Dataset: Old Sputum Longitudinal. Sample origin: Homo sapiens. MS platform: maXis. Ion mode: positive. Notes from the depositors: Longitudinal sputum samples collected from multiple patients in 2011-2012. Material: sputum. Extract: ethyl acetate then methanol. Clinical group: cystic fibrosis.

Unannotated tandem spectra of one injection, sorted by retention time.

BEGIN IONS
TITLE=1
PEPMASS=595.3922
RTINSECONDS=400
104.1000 999
184.0654 853
587.4600 729
424.3529 677
267.2013 666
194.0746 645
264.2694 645
284.0649 645
339.2888 635
454.3319 624
476.3557 614
540.3162 583
350.6960 562
367.1895 551
389.3005 541
477.2159 541
221.1388 531
269.7473 531
343.1845 521
446.3103 510
471.2759 500
284.0112 489
324.2831 489
353.2566 489
492.9064 489
402.7736 479
547.8853 479
134.9425 468
263.2516 468
285.1624 468
453.1961 468
468.2014 468
301.1373 458
401.2298 458
415.1856 458
479.2433 458
END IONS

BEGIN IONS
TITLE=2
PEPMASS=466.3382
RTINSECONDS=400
294.3122 999
312.3218 362
295.3130 311
464.3025 300
155.0046 184
463.2993 142
313.3224 113
127.0281 87
392.2893 82
448.3159 82
393.2883 64
406.2546 64
293.3030 63
464.4377 62
321.0308 58
112.1254 57
409.7226 57
449.3034 55
364.2293 53
314.3217 51
98.9757 50
292.2981 49
313.2726 49
314.2724 49
344.3315 49
109.0931 48
187.0873 48
198.0414 48
234.0255 48
322.0368 48
343.0811 48
143.9467 47
169.0708 47
195.0958 46
344.1987 46
378.1931 46
END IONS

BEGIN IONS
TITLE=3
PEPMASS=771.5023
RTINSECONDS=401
184.0680 999
399.2157 976
413.2598 332
313.1742 278
412.7970 278
308.6825 267
365.1335 255
105.1052 221
572.3254 217
433.2513 210
419.1854 206
146.0622 202
361.2018 202
214.9809 198
341.2962 198
400.2166 198
301.3683 195
395.2741 195
396.3309 191
610.3225 191
158.9979 187
301.1438 187
143.1148 179
207.2254 179
414.0997 179
548.2762 179
769.6819 179
638.1219 175
396.2398 172
339.3033 168
739.2265 168
391.2734 164
401.2694 164
697.1373 164
417.2339 160
376.2533 156
END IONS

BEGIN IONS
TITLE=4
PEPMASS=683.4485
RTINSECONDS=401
353.2587 999
399.2115 747
404.2760 708
327.1953 684
133.0814 504
302.1423 495
356.2767 448
484.2561 448
355.2699 440
136.0703 433
203.0225 433
329.2062 433
254.9158 425
343.1891 425
626.3561 417
214.1008 409
478.3463 409
186.1578 401
402.2624 401
513.2536 401
129.0950 393
248.2010 386
294.1520 378
335.2440 378
328.1907 370
339.2850 362
379.2810 362
304.8911 354
331.0353 354
337.2140 354
531.1660 354
441.2806 346
291.2282 338
328.2323 338
508.2672 338
531.3998 338
END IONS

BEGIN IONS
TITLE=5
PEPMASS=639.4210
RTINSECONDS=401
581.2350 999
301.1412 854
104.0979 560
476.8028 373
263.0997 361
459.7845 355
516.6261 349
367.1741 337
419.1718 313
279.1469 307
249.1611 301
361.2548 301
394.0804 301
367.2542 295
582.2360 295
337.1336 283
576.3018 283
291.1671 277
486.8514 271
571.1836 271
486.1844 265
552.2291 265
558.2061 265
637.3083 265
376.9250 259
281.0448 253
469.1057 253
318.2457 247
365.1298 247
393.0695 247
473.2948 247
566.4197 247
582.8683 247
341.1639 241
364.0395 241
376.3189 241
END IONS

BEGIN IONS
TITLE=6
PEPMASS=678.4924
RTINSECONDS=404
399.2149 999
177.1096 776
291.2272 701
133.0840 590
339.2144 574
247.1999 521
292.2299 484
321.2031 452
301.1414 436
401.2642 393
401.1975 388
403.2812 367
319.2081 340
320.2504 340
481.2135 340
121.0579 335
184.0668 335
536.7230 335
299.1789 330
165.0898 324
379.2831 319
348.2818 298
161.0047 292
337.2622 292
599.7860 287
159.0020 282
345.1309 282
403.2325 276
661.4547 276
135.0810 271
309.1824 266
617.4254 266
148.0744 255
340.8845 255
480.8557 255
497.2885 255
END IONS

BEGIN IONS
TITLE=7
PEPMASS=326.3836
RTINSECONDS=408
186.2165 999
233.0675 247
147.1075 234
235.9038 234
191.9679 217
119.0766 213
188.2182 213
293.1698 209
212.1255 205
320.2110 205
110.9674 197
128.1382 197
212.2357 197
91.0473 192
120.0865 188
234.0374 188
267.1325 188
296.0690 176
187.2205 171
154.9358 167
95.0390 163
246.0988 146
192.9478 142
195.0594 142
200.1040 142
250.9036 142
102.9157 134
149.0200 125
199.1487 100
224.7478 96
113.9530 42
END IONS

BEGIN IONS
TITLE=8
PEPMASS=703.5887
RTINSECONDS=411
184.0677 999
399.2118 135
349.1763 119
327.1935 112
421.2476 107
371.1611 98
182.1377 95
364.2731 92
155.0067 83
341.1786 79
567.2534 75
203.1557 74
501.1204 74
262.9513 71
350.2787 70
226.9456 69
701.4988 69
44.9821 67
337.3089 67
437.2318 67
439.2309 67
652.3376 67
316.7319 66
349.2071 66
400.2140 66
539.7749 66
183.7847 64
378.2743 64
401.2734 63
437.1985 63
531.8034 63
313.1940 61
387.2343 61
462.2193 60
700.9877 60
339.2845 59
END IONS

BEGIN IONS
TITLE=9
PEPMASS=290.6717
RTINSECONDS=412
184.0645 999
104.0990 972
289.1255 605
139.0244 578
137.0911 504
203.1842 504
193.0310 495
124.9935 467
273.1365 458
224.1014 440
256.0003 440
229.0998 431
246.9833 431
131.0989 412
236.9811 403
258.0352 403
210.9632 394
240.0969 394
244.0187 394
173.9799 385
273.9789 385
271.2360 376
120.9757 358
166.0576 348
241.9656 348
112.9862 339
195.9833 339
198.9665 312
103.9782 302
277.1362 302
251.0585 284
END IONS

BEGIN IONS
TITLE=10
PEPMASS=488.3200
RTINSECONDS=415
445.2673 999
176.9870 816
447.2833 500
320.3259 496
446.2708 383
365.2947 380
194.9970 243
359.9700 239
127.0819 225
335.1819 215
343.1952 215
153.8654 211
202.1756 208
226.2417 204
338.3400 193
262.0776 190
271.1702 186
133.0560 183
220.0305 179
192.9507 176
445.3772 172
104.0471 162
210.9664 158
303.9571 158
370.1114 158
61.9810 155
258.0286 155
158.0845 151
310.1942 151
427.2543 151
235.9987 148
462.8224 148
248.0629 144
255.2207 144
366.2938 144
235.9254 141
END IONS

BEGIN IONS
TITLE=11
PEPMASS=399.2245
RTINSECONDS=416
159.0011 999
131.0807 396
295.1905 396
67.0105 373
220.1843 356
366.3781 356
77.9420 339
380.3864 339
146.9992 333
143.0792 327
109.0956 321
223.1345 321
367.1629 316
141.0611 304
222.1489 299
150.1031 293
137.0120 287
213.2285 287
380.3127 287
160.9948 276
223.0929 270
214.0282 264
157.9922 258
315.2397 258
339.2266 258
130.9441 253
201.1559 253
227.1947 253
314.1880 253
343.1883 247
56.0192 241
121.0917 235
312.1744 230
338.3383 230
107.0788 224
149.0058 224
END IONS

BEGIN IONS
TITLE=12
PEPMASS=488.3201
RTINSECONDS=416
445.2660 999
176.9880 672
446.2678 349
164.0078 171
427.2538 145
480.2632 143
194.9983 131
365.2992 125
303.1013 120
453.2301 101
184.0007 100
320.3277 96
364.9666 95
429.3059 93
204.0416 92
257.2561 90
338.3390 89
112.9825 87
445.1427 86
120.9583 84
327.1916 82
336.8818 82
114.8619 79
285.1655 79
145.9862 78
229.0698 78
432.2377 78
365.3283 76
158.9715 75
312.3252 75
190.9525 73
295.3159 73
447.2774 72
461.2240 72
165.1104 70
369.2194 70
END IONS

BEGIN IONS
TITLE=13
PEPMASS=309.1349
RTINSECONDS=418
161.0906 999
135.0349 423
117.0686 416
121.0085 389
212.9815 381
119.0771 375
161.0477 361
110.0264 340
142.1216 333
217.0688 319
105.0665 305
173.1201 305
248.9444 305
260.9517 305
277.9084 305
211.1013 298
230.0554 298
251.8155 298
166.0191 291
107.0746 278
245.0671 278
118.9903 250
155.0128 250
188.9971 243
108.9522 229
280.2016 201
247.8814 139
END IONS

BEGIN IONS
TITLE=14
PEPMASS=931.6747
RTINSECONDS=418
466.3303 999
553.2587 481
554.2599 409
527.2528 362
678.7538 321
503.1356 305
794.6057 305
424.9102 295
794.8580 285
159.1320 269
399.1997 264
467.3188 254
572.3777 248
848.5332 248
555.2816 243
374.2223 238
656.5875 238
913.7803 238
743.4734 233
401.2535 228
545.9076 228
903.5790 228
226.9397 223
447.1889 217
423.2755 212
485.1453 207
875.4837 207
397.3019 202
815.2812 197
532.3817 186
646.2947 181
440.9797 176
399.2355 171
528.2583 171
908.5616 166
452.8190 160
END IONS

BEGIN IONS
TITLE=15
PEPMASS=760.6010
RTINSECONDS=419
184.0681 999
399.2161 135
185.0702 134
401.2581 134
402.2641 110
401.2136 104
231.1551 66
760.5964 64
51.0715 61
573.4913 60
339.2923 58
389.2531 56
146.9773 54
403.2812 54
450.2950 52
339.1604 51
177.9571 50
286.1340 50
355.2297 50
403.3445 49
467.7449 49
577.5441 49
520.5087 48
433.1560 47
383.2239 46
513.3076 46
256.1339 45
539.1880 45
308.9097 44
361.2245 44
393.2665 44
452.9459 44
574.4666 44
632.3253 44
263.1901 43
377.2689 43
END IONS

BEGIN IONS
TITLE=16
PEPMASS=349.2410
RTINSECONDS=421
264.2629 999
217.8640 612
319.1017 569
334.9965 559
189.9886 548
130.9993 526
193.0614 494
105.0624 483
219.1698 462
325.1327 451
313.2083 430
296.1243 398
329.1847 398
182.0868 365
303.1394 354
344.1951 354
285.0112 344
333.2400 269
339.9634 236
END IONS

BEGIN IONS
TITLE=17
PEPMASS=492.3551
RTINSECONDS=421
320.3275 999
322.3393 591
338.3406 329
321.3266 286
293.1734 136
95.0779 130
250.2550 128
112.9845 116
221.0233 116
440.8542 112
477.3545 110
155.0024 108
209.1861 104
340.3551 104
430.3036 104
278.2666 100
369.2240 97
402.7292 95
194.9818 93
230.0191 93
341.3586 93
232.1391 91
338.2815 91
375.1810 91
389.2239 91
371.2260 89
381.1430 89
57.9341 87
144.9246 87
248.3043 87
232.0876 85
339.3397 85
388.2371 83
407.2415 83
261.0319 81
284.0042 81
END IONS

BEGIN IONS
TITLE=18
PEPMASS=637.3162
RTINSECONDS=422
581.2399 999
353.2610 617
337.0192 393
582.2399 328
624.3907 281
484.8121 262
274.0874 259
277.1393 255
205.0430 247
583.2397 239
234.1563 235
354.2628 235
263.2126 231
358.2622 228
469.1227 224
425.2915 220
197.0933 216
381.2712 216
465.8019 216
322.2688 212
310.1697 204
203.8027 201
401.2653 201
561.3974 201
189.1557 197
298.1234 197
583.3966 197
399.2195 193
422.2730 193
459.8995 193
525.1717 193
274.0446 189
304.2555 185
353.2974 185
362.2347 185
278.2401 181
END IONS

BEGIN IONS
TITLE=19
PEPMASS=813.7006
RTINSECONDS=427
184.0678 999
437.1896 151
400.2158 139
399.2178 118
313.1726 76
634.5982 76
282.0828 69
351.3590 68
209.0450 67
252.1437 67
204.0782 65
621.4210 65
66.8932 62
438.2076 62
443.2299 62
274.1004 61
419.7949 61
452.2557 61
657.2346 61
799.6041 61
165.1357 60
343.2036 60
324.2253 58
629.5463 55
394.2223 54
404.2317 53
511.1729 53
628.5433 53
689.8437 53
314.1768 51
436.2959 51
184.0031 50
401.2088 50
559.2778 50
137.0187 49
185.0730 49
END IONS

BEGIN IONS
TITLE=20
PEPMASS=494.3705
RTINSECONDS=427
322.3416 999
323.3448 618
320.3260 480
321.3278 245
476.3390 220
475.7475 183
338.3380 172
259.1046 169
155.0053 152
223.0940 152
455.7659 150
323.3984 147
393.2829 141
288.9104 138
379.2848 138
433.3920 138
474.1346 138
395.1750 133
266.8466 127
340.4035 127
184.0679 124
266.8174 124
339.3398 124
124.0144 121
335.7285 121
418.3940 121
98.9791 119
189.0326 119
295.1935 119
396.2357 119
219.1991 116
165.1562 113
105.0583 110
134.9932 110
362.1514 110
420.3235 110
END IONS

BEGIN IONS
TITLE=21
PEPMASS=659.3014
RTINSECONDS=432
343.1880 999
304.2556 905
379.2812 894
377.2643 881
302.1996 717
377.1684 694
455.7915 694
338.2010 670
380.2836 623
267.1100 588
305.1064 588
500.2211 588
302.2391 576
316.6717 576
327.3425 564
345.2069 564
284.2912 553
339.2776 553
447.1089 553
478.4550 541
284.1552 529
307.1846 517
570.3517 517
279.0637 506
571.1788 506
267.0742 494
280.0717 494
373.2491 494
419.2369 494
445.2808 494
508.2985 494
156.1369 482
323.1866 482
391.2654 482
394.0883 482
394.2858 470
END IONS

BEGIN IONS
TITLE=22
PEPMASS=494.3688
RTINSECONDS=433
322.3415 999
221.1210 311
133.0998 281
323.3448 277
127.1448 273
124.0721 264
98.9734 260
434.2708 260
321.7764 252
355.1849 252
84.0653 248
364.2522 243
140.0633 239
340.3496 239
320.3294 235
397.2346 227
231.1340 222
344.9781 222
337.1995 218
111.1123 214
148.9158 214
347.2396 214
476.3445 214
475.2273 210
184.0660 206
443.3938 201
429.2933 197
241.0690 193
351.1991 193
228.2334 185
341.3553 185
420.3179 185
483.1493 185
202.8100 180
475.3401 180
340.1579 176
END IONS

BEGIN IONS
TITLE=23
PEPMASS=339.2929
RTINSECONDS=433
337.1973 999
225.1253 719
265.1465 527
125.1137 471
226.1282 448
313.1977 448
171.0219 440
105.0624 424
109.0935 416
319.1799 408
154.0779 400
240.2356 392
224.1311 384
121.0939 376
151.0650 376
218.0755 368
216.9751 360
263.1353 360
256.2582 320
273.1299 320
213.0396 312
211.0522 304
257.0487 296
283.1434 272
133.0929 256
299.1585 256
256.0862 200
331.2128 200
99.0155 168
134.9840 112
320.2044 64
END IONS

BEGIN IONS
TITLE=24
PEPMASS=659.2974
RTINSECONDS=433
659.2885 999
379.2715 926
504.2833 463
226.1671 441
184.0671 430
133.0906 380
308.1201 374
543.1686 363
185.1142 357
195.1709 340
305.2422 329
266.0901 324
394.2662 324
399.2635 307
283.1669 301
327.1879 296
165.0490 290
360.2007 290
576.1300 285
471.2715 273
513.3800 273
219.1757 268
396.1568 268
528.2950 268
287.1953 262
301.1370 251
197.0404 246
177.0983 240
273.2023 240
328.2324 240
302.2428 234
324.1934 234
374.2878 234
282.2703 229
299.1861 229
301.2061 229
END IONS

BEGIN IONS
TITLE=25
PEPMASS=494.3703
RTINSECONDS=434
322.3419 999
323.3457 318
207.1309 305
411.4682 284
202.1588 271
375.1927 262
155.0019 258
184.0748 250
201.1755 245
194.9957 241
173.0128 233
369.1783 233
403.2007 233
321.1306 224
257.1953 216
336.2209 216
394.0014 216
420.3213 216
382.2743 203
402.2704 199
301.2129 195
332.2128 195
404.3640 195
342.3629 190
484.2649 190
219.8713 186
340.3689 186
357.2350 186
205.0830 182
141.0704 178
219.0755 178
337.1774 174
361.2169 174
410.2060 174
175.0180 169
317.7844 169
END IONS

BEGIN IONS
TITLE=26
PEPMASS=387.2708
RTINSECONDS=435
276.1184 999
339.2194 999
355.2148 656
130.9969 645
197.1129 645
211.1099 635
214.1212 635
311.1763 635
145.0972 624
256.2549 624
119.0797 614
253.1654 614
167.0146 603
212.1345 603
363.2238 603
149.0054 593
267.0775 593
173.1385 583
184.1085 572
239.2405 562
159.1094 552
175.0838 541
331.1004 541
148.9814 531
177.1194 531
318.1924 531
361.1873 531
199.9639 520
220.1369 520
345.3069 520
243.7949 510
273.0937 510
368.2271 510
385.1699 510
110.0661 500
212.0418 500
END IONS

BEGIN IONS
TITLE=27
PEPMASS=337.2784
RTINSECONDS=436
224.1225 999
181.1028 359
123.1099 327
109.0938 272
149.0087 184
85.0900 178
133.0607 172
97.0573 169
97.0935 169
147.1149 164
105.0592 158
331.2164 158
131.9408 155
172.0981 155
149.1271 152
163.1019 152
220.1044 152
256.2627 152
121.0895 149
147.9632 149
103.0430 146
323.2555 146
130.9941 143
215.1794 143
224.0685 143
262.1164 143
195.0788 140
321.2126 140
95.0740 137
142.1145 137
297.1968 137
196.0864 134
129.0476 131
139.1065 131
153.1162 131
176.0196 131
END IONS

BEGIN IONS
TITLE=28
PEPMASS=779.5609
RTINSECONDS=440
401.2616 999
402.2650 234
403.2799 142
398.2558 136
184.0677 120
599.5137 74
421.2396 73
400.7690 72
146.9718 68
405.7496 60
377.2612 57
401.2085 57
427.8188 56
411.2666 53
321.2377 52
361.2662 52
378.0268 52
387.1679 51
398.7505 48
428.1605 48
576.8657 48
546.8797 47
209.9409 47
411.7607 47
249.0606 46
342.3065 46
369.0446 45
506.3315 45
202.2381 44
326.9648 44
340.2790 44
414.2780 44
417.2312 44
593.2413 44
147.1101 43
307.1395 43
END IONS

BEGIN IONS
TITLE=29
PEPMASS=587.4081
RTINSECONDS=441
398.2593 999
210.1196 681
207.1367 586
256.2518 519
412.7811 474
525.3314 435
335.1421 413
400.7835 402
584.4125 402
176.1121 374
386.2680 352
584.9742 346
284.2962 340
398.7563 335
400.2619 324
222.0866 318
232.0544 318
417.2353 307
329.2306 301
394.6930 301
435.2249 301
123.0371 296
251.0395 296
396.7391 296
451.3090 296
104.1000 290
301.1439 290
351.2364 290
425.3000 285
502.1990 285
337.2689 279
364.2484 273
399.2509 273
526.3214 273
260.1521 262
456.7905 262
END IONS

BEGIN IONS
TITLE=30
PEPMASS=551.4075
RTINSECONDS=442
374.2545 999
374.7551 352
375.2663 266
375.7675 264
119.0791 212
426.3098 181
376.2641 162
184.0679 161
548.2949 151
313.6663 128
133.0555 124
387.7755 124
295.1869 122
369.3389 122
202.7731 108
263.1256 107
327.2230 105
415.2057 105
549.3358 102
376.7513 100
371.2233 96
371.6596 94
374.2057 94
401.2695 93
301.2163 91
325.2115 91
400.2677 91
423.2591 91
185.0790 88
387.2461 88
250.9197 85
548.4023 85
253.1243 83
366.2521 83
362.2386 80
135.0695 79
END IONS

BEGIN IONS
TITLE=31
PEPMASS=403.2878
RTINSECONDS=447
313.2484 999
135.1090 691
215.1707 637
131.0763 577
161.1261 570
289.1035 490
119.0803 463
285.2196 449
171.1174 442
160.1152 436
213.1604 436
95.0790 429
117.0644 429
173.1438 422
325.1794 416
233.1834 409
257.1860 409
130.9929 396
133.0975 396
137.1308 396
383.2944 389
93.0633 382
161.0908 382
297.2519 382
373.2648 382
63.0698 369
227.1802 369
345.2036 355
136.9957 349
177.1619 349
210.1515 349
217.1510 349
269.2150 349
362.2010 349
125.0937 342
147.1143 342
END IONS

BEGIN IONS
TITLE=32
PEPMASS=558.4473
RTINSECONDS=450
256.2592 999
257.2611 528
555.2715 251
501.3312 240
451.0893 189
97.9020 181
180.9717 181
439.2228 161
515.2783 158
181.0868 152
113.1221 150
556.2762 150
136.9980 147
371.2648 147
495.3078 147
327.2239 144
448.2500 144
105.0584 133
288.8565 133
479.3391 133
517.2098 133
267.1070 130
319.1835 130
442.1338 130
169.0916 127
416.2322 127
555.6335 127
236.1243 124
478.3204 124
231.0947 121
284.2829 121
327.2959 121
335.0730 121
460.3864 121
556.5296 121
95.0779 118
END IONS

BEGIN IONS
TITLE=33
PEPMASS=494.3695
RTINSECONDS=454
322.3441 999
323.3461 534
340.3516 254
121.0587 155
298.1988 139
420.3192 132
244.1390 130
327.1767 130
341.3024 128
125.0003 126
225.0701 126
405.2763 126
221.1089 123
222.8727 123
207.0620 121
219.1283 121
245.1494 121
341.1783 117
248.1179 115
304.1825 115
341.3573 115
421.3248 115
355.2816 112
477.3412 112
313.2027 110
155.0038 108
402.2660 108
476.3593 108
287.3500 99
324.3435 99
99.8964 97
230.1125 97
420.0680 97
476.3897 97
491.3080 94
360.3248 92
END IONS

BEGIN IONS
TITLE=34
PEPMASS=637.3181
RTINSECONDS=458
581.2410 999
582.2421 603
525.1782 519
393.0786 276
337.0238 181
527.1942 150
377.7827 145
380.2982 145
353.2636 141
388.7742 141
309.2173 139
308.8990 137
581.4086 137
371.7628 135
156.0747 133
185.0842 133
526.2478 133
244.1645 131
350.1704 126
419.0045 126
255.0586 124
109.0954 122
307.2821 122
379.2767 122
493.2680 122
256.2605 116
199.1459 114
623.3717 112
215.1208 110
524.2871 110
633.4346 110
633.4761 110
147.1111 107
257.2653 107
265.2467 107
271.1636 107
END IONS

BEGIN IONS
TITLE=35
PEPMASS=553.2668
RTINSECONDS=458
478.3316 999
220.1397 841
380.7624 684
142.0955 642
244.1443 642
331.2089 631
434.2828 631
496.2375 631
295.1961 610
349.2063 599
189.0900 578
246.1552 578
426.8273 578
433.2345 557
125.0535 547
184.0652 547
214.1240 547
477.2240 547
149.1246 536
167.0614 536
164.9134 526
177.0452 515
256.2548 515
301.2162 515
237.1463 505
387.1167 505
487.3298 505
135.1111 494
389.2451 494
435.1955 494
130.9963 484
184.0895 484
210.1194 484
415.7002 484
97.0200 473
438.2222 473
END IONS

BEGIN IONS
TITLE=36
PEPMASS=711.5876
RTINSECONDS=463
353.2635 999
379.2791 833
381.2961 665
354.2658 275
380.2811 239
382.2989 112
355.2697 71
185.0688 63
184.0687 61
378.3277 57
365.2729 34
231.1432 33
355.1214 32
369.2245 31
397.1833 31
384.3130 30
236.7273 29
569.2838 29
178.1139 29
551.8883 29
395.7690 28
166.0628 28
371.1768 28
461.2664 28
133.0953 27
337.2801 26
377.2847 26
379.4397 26
145.0638 26
322.1228 25
363.2621 25
259.0527 25
380.9807 25
478.3241 25
128.9460 25
184.7869 25
END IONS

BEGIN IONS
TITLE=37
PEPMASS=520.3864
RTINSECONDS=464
348.3607 999
366.3723 329
446.3382 248
349.3601 227
517.3607 221
188.1068 166
95.0819 156
245.1540 142
401.2662 137
250.7720 129
381.2664 129
243.1403 125
378.7859 125
440.3457 125
143.1555 123
177.0827 123
179.1664 123
343.2034 123
324.1509 121
405.2895 121
285.1393 117
236.2286 112
333.1642 112
155.0180 108
211.9669 104
447.2949 102
378.2092 100
451.2758 100
230.1192 98
286.9530 96
378.2905 96
337.2657 94
341.2343 94
223.0367 92
243.1186 92
349.2226 92
END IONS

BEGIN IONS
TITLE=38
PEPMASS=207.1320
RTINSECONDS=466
95.0781 999
149.0055 673
130.9946 640
175.0446 630
135.1137 608
192.0981 586
183.0716 543
116.9806 445
123.1123 434
93.0634 413
104.9932 413
166.9770 195
165.9066 152
149.0642 109
143.0206 76
END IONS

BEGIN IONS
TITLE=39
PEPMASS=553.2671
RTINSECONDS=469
223.1338 999
119.0773 861
339.2215 861
256.2594 851
376.2680 703
378.7782 653
550.7397 633
488.4340 594
377.7799 584
199.1240 574
376.7829 574
172.0514 564
145.0423 554
244.1441 554
389.2343 554
224.0392 544
372.0938 544
184.0414 534
335.2118 534
357.2394 534
401.7765 524
97.0927 504
133.0816 504
419.1766 504
349.2152 495
402.3091 495
412.2644 495
313.1770 485
341.3042 485
549.5217 485
338.2347 475
551.3535 475
253.2719 465
321.2116 465
149.0156 455
312.1427 455
END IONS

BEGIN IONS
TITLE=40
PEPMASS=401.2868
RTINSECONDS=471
223.1302 999
371.2259 236
244.1453 234
131.0000 213
149.0065 184
340.2130 170
399.2025 168
164.1225 149
104.9707 141
207.1282 141
141.0847 134
159.1095 132
225.1331 132
214.1231 130
389.2392 130
224.1407 128
195.0650 126
233.1438 126
367.3363 126
322.2227 124
337.2214 124
366.2294 120
99.0737 118
339.2778 118
121.9823 116
376.2072 116
189.9036 114
217.1870 114
379.2075 114
223.0468 112
265.2503 112
284.2929 112
245.1566 110
385.3224 110
398.3418 110
274.2919 108
END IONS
